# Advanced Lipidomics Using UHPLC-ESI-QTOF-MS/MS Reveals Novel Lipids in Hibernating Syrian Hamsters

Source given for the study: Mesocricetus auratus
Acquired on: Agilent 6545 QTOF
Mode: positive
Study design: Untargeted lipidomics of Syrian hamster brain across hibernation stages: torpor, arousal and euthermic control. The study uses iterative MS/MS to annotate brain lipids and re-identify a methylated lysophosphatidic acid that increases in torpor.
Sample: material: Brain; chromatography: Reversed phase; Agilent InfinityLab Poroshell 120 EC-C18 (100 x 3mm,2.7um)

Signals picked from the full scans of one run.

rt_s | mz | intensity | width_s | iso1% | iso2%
224 | 408.308 | 6.8e3 | 3 | 30 | -
224 | 632.392 | 3.7e3 | 3 | 37 | 13
225 | 669.221 | 7.0e3 | 3 | 57 | 39
225 | 628.194 | 1.1e4 | 3 | 59 | 42
227 | 688.454 | 3.4e3 | 3 | 43 | 18
231 | 328.321 | 4.8e3 | 4 | 23 | -
232 | 646.408 | 3.4e3 | 4 | 40 | 11
234 | 466.329 | 4.6e3 | 4 | 34 | 7
235 | 809.572 | 4.2e3 | 11 | - | -
236 | 444.380 | 1.3e5 | 3 | 22 | 3
236 | 824.565 | 9.7e3 | 4 | 41 | 13
236 | 228.196 | 8.5e3 | 3 | 14 | -
236 | 408.308 | 3.9e3 | 3 | - | -
236 | 244.190 | 3.1e3 | 3 | 17 | -
238 | 792.574 | 7.1e3 | 7 | 44 | 15
239 | 808.569 | 8.5e3 | 11 | - | -
239 | 830.551 | 2.6e3 | 9 | 44 | -
242 | 457.328 | 2.9e3 | 4 | 31 | -
243 | 399.369 | 4.4e3 | 4 | - | -
248 | 428.388 | 3.4e3 | 6 | 32 | -
249 | 394.346 | 3.3e3 | 5 | 34 | -
249 | 793.577 | 2.8e3 | 5 | - | -
252 | 381.297 | 4.1e3 | 3 | 18 | -
253 | 536.371 | 2.5e3 | 4 | - | -
258 | 497.395 | 3.9e3 | 3 | 32 | -
258 | 793.577 | 2.4e3 | 10 | - | -
259 | 702.213 | 8.9e3 | 4 | - | -
259 | 703.214 | 6.5e3 | 4 | 69 | 30
259 | 743.239 | 4.5e3 | 4 | 69 | 53
259 | 439.342 | 3.8e3 | 5 | 36 | -
259 | 474.379 | 2.3e3 | 5 | - | -
259 | 381.297 | 1.9e4 | 5 | 22 | 4
259 | 341.305 | 3.9e3 | 5 | 26 | -
260 | 359.316 | 1.0e4 | 5 | 24 | 5
260 | 391.284 | 9.3e3 | 5 | 26 | 6
260 | 376.342 | 4.7e3 | 4 | 20 | -
260 | 783.663 | 2.5e3 | 5 | 40 | 14
260 | 149.023 | 2.4e3 | 5 | - | -
261 | 449.337 | 3.4e3 | 58 | 34 | -
262 | 409.321 | 2.8e3 | 8 | - | -
263 | 395.305 | 3.2e3 | 7 | 25 | -
263 | 367.336 | 2.9e4 | 4 | 27 | 5
263 | 385.346 | 1.1e4 | 4 | 30 | 5
264 | 790.558 | 5.6e3 | 4 | 45 | -
264 | 423.335 | 2.5e3 | 6 | - | -
264 | 635.463 | 2.3e3 | 4 | 43 | -
264 | 788.544 | 9.5e3 | 4 | 46 | -
265 | 371.316 | 4.5e3 | 21 | 24 | -
265 | 749.551 | 2.4e3 | 6 | - | -
266 | 401.342 | 1.8e5 | 3 | 24 | 3
266 | 423.326 | 3.6e3 | 3 | 25 | -
267 | 823.658 | 2.4e4 | 3 | 53 | 14
270 | 765.548 | 2.9e3 | 10 | - | -
271 | 764.544 | 6.6e3 | 9 | - | -
272 | 788.544 | 7.6e3 | 4 | 39 | -
275 | 748.548 | 7.6e3 | 6 | 47 | 17
275 | 399.326 | 5.0e3 | 4 | 38 | -
277 | 369.428 | 2.8e3 | 44 | - | -
281 | 746.533 | 3.8e3 | 7 | - | -
281 | 806.554 | 4.2e3 | 29 | - | -
281 | 368.425 | 8.5e3 | 50 | - | -
282 | 788.544 | 6.8e3 | 4 | 44 | -
283 | 790.559 | 4.6e3 | 9 | 47 | -
283 | 581.453 | 6.8e3 | 4 | 35 | 10
288 | 763.559 | 3.1e3 | 5 | - | -
289 | 776.232 | 7.1e3 | 3 | 64 | 51
289 | 818.260 | 6.5e3 | 3 | 69 | 32
290 | 817.259 | 7.5e3 | 3 | - | -
290 | 139.123 | 3.8e3 | 240 | - | -
290 | 772.549 | 4.9e3 | 7 | 49 | -
294 | 591.473 | 3.5e3 | 4 | 38 | -
296 | 764.545 | 2.5e3 | 6 | - | -
297 | 834.632 | 2.7e3 | 4 | 53 | 17
297 | 776.581 | 8.7e4 | 4 | 44 | 9
298 | 798.562 | 6.1e3 | 5 | 53 | -
299 | 338.342 | 4.8e3 | 4 | 25 | -
302 | 802.595 | 7.3e3 | 6 | 47 | 15
302 | 814.557 | 6.7e3 | 8 | 43 | 27
302 | 850.628 | 6.5e3 | 8 | 50 | -
302 | 654.578 | 6.0e3 | 7 | 42 | 14
303 | 638.583 | 5.2e3 | 7 | 44 | 14
303 | 1065.041 | 3.0e3 | 4 | 91 | -
303 | 1087.025 | 2.3e3 | 4 | 98 | -
306 | 748.548 | 3.0e3 | 11 | 48 | 18
307 | 764.544 | 2.8e3 | 8 | - | -
310 | 636.567 | 4.1e3 | 5 | 46 | -
311 | 834.632 | 5.2e3 | 4 | 47 | 16
311 | 800.578 | 3.0e3 | 8 | - | -
312 | 776.581 | 1.1e5 | 5 | 40 | 8
312 | 792.576 | 1.0e5 | 4 | 42 | 9
312 | 850.628 | 7.9e3 | 3 | 47 | 17
312 | 798.561 | 6.5e3 | 5 | 42 | -
312 | 814.557 | 6.3e3 | 4 | - | -
313 | 818.590 | 3.5e3 | 15 | 51 | -
317 | 802.595 | 5.4e3 | 10 | 49 | -
318 | 774.565 | 3.9e4 | 9 | 43 | -
328 | 891.277 | 4.0e3 | 4 | 80 | 78
328 | 850.250 | 3.3e3 | 4 | 74 | 70
330 | 130.159 | 2.3e3 | 175 | - | -
333 | 941.475 | 2.7e3 | 6 | 98 | -
333 | 657.235 | 5.3e3 | 5 | 31 | -
335 | 774.565 | 1.8e4 | 6 | 43 | -
340 | 820.606 | 3.6e3 | 12 | - | -
344 | 367.335 | 4.8e3 | 5 | 30 | -
347 | 804.610 | 5.6e3 | 5 | 43 | 13
348 | 429.373 | 3.6e3 | 5 | - | -
352 | 774.564 | 5.5e3 | 6 | 51 | -
366 | 776.580 | 1.5e4 | 6 | 47 | 12
367 | 820.606 | 6.0e3 | 6 | 47 | -
367 | 804.610 | 5.3e3 | 6 | 48 | 15
374 | 589.461 | 4.9e3 | 26 | - | -
378 | 802.595 | 3.3e3 | 15 | 53 | -
379 | 383.331 | 9.0e3 | 5 | 31 | -
383 | 744.598 | 2.9e3 | 5 | 48 | 20
390 | 752.522 | 2.9e3 | 5 | 49 | 12
391 | 793.549 | 2.4e3 | 5 | 55 | 18
395 | 678.507 | 3.1e3 | 7 | 53 | -
396 | 719.533 | 4.1e3 | 6 | 50 | 13
399 | 728.604 | 7.8e3 | 6 | 44 | 14
399 | 750.585 | 3.2e3 | 6 | 48 | 17
401 | 385.347 | 2.5e4 | 5 | 28 | 4
404 | 728.522 | 3.8e3 | 5 | - | -
405 | 769.549 | 2.4e3 | 6 | 54 | -
420 | 577.519 | 3.0e3 | 8 | - | -
425 | 111.092 | 5.2e3 | 176 | - | -
426 | 102.128 | 9.1e3 | 175 | - | -
433 | 641.590 | 2.3e3 | 18 | 23 | -
433 | 759.565 | 2.6e3 | 4 | 57 | 19
434 | 640.587 | 5.3e3 | 21 | - | -
434 | 725.557 | 5.0e3 | 7 | 48 | 15
435 | 733.549 | 2.8e3 | 6 | 42 | 13
435 | 627.535 | 8.6e3 | 6 | 46 | 11
436 | 703.576 | 1.2e5 | 6 | 38 | 7
436 | 887.564 | 2.6e3 | 6 | 62 | 23
436 | 656.539 | 2.9e3 | 6 | - | -
437 | 577.519 | 8.6e3 | 7 | - | -
437 | 598.486 | 3.0e3 | 6 | 47 | -
437 | 771.515 | 3.1e3 | 5 | 42 | 17
438 | 909.546 | 4.7e3 | 6 | 52 | 20
438 | 578.522 | 3.1e3 | 7 | 24 | -
439 | 706.539 | 9.8e4 | 6 | 37 | 7
439 | 765.594 | 4.3e3 | 9 | - | -
440 | 764.591 | 1.1e4 | 8 | - | -
442 | 369.351 | 3.9e3 | 10 | - | -
444 | 395.305 | 4.0e3 | 16 | 22 | -
444 | 409.321 | 3.5e3 | 16 | - | -
444 | 443.305 | 3.1e3 | 15 | 29 | -
444 | 423.336 | 2.9e3 | 16 | 28 | -
445 | 429.289 | 3.1e3 | 15 | 28 | -
445 | 735.587 | 3.1e3 | 5 | 47 | -
445 | 457.321 | 2.4e3 | 15 | 30 | -
445 | 536.503 | 2.8e3 | 7 | 41 | -
446 | 880.507 | 3.4e3 | 13 | - | -
446 | 594.557 | 1.6e4 | 5 | 41 | -
446 | 864.622 | 8.5e3 | 6 | 52 | 15
447 | 808.576 | 3.3e3 | 11 | - | -
447 | 858.525 | 7.0e3 | 14 | - | -
448 | 806.570 | 2.9e4 | 8 | 42 | -
448 | 836.544 | 2.6e4 | 17 | 47 | 13
449 | 859.528 | 3.4e3 | 16 | 27 | -
450 | 762.528 | 1.0e4 | 14 | 44 | -
450 | 784.509 | 3.3e3 | 13 | 41 | -
453 | 730.594 | 8.0e3 | 7 | 21 | -
454 | 729.591 | 2.0e4 | 7 | - | -
454 | 754.536 | 8.4e3 | 8 | 42 | -
454 | 790.608 | 3.7e4 | 7 | 43 | 10
454 | 732.556 | 2.1e5 | 8 | 41 | 8
460 | 786.505 | 4.4e3 | 7 | - | -
461 | 764.523 | 2.6e4 | 7 | 41 | 12
463 | 789.547 | 2.5e3 | 21 | - | -
465 | 788.543 | 5.9e3 | 19 | - | -
468 | 782.570 | 4.0e4 | 7 | 39 | 10
468 | 840.622 | 4.9e3 | 6 | 48 | 17
468 | 721.549 | 6.7e3 | 6 | 41 | 11
473 | 705.590 | 2.4e3 | 8 | - | -
478 | 821.580 | 4.7e3 | 8 | 52 | 16
478 | 780.552 | 3.9e3 | 10 | 45 | -
480 | 759.573 | 2.0e4 | 9 | 26 | 5
481 | 689.512 | 3.7e3 | 8 | 51 | -
481 | 758.570 | 4.7e4 | 9 | - | -
481 | 805.617 | 4.9e3 | 6 | 51 | 13
481 | 816.622 | 3.8e3 | 7 | 56 | 17
481 | 733.475 | 3.7e3 | 8 | 45 | -
482 | 747.567 | 1.5e5 | 6 | 39 | 8
482 | 706.539 | 4.6e4 | 7 | 38 | 8
482 | 577.519 | 1.8e4 | 8 | 39 | 9
482 | 740.522 | 1.0e4 | 8 | 46 | -
482 | 711.494 | 8.5e3 | 8 | 43 | -
484 | 717.590 | 2.7e3 | 9 | - | -
491 | 881.564 | 2.3e3 | 15 | - | -
492 | 720.554 | 1.1e4 | 10 | 45 | -
494 | 773.580 | 5.7e3 | 10 | 51 | -
497 | 797.580 | 4.0e3 | 7 | 50 | -
498 | 756.554 | 4.0e3 | 7 | 47 | -
503 | 761.580 | 1.4e4 | 8 | 44 | -
503 | 577.519 | 7.3e3 | 8 | 41 | -
503 | 725.510 | 2.5e3 | 9 | - | -
506 | 222.112 | 6.4e3 | 127 | - | -
507 | 746.570 | 1.5e4 | 10 | - | -
508 | 747.573 | 6.4e3 | 11 | 26 | -
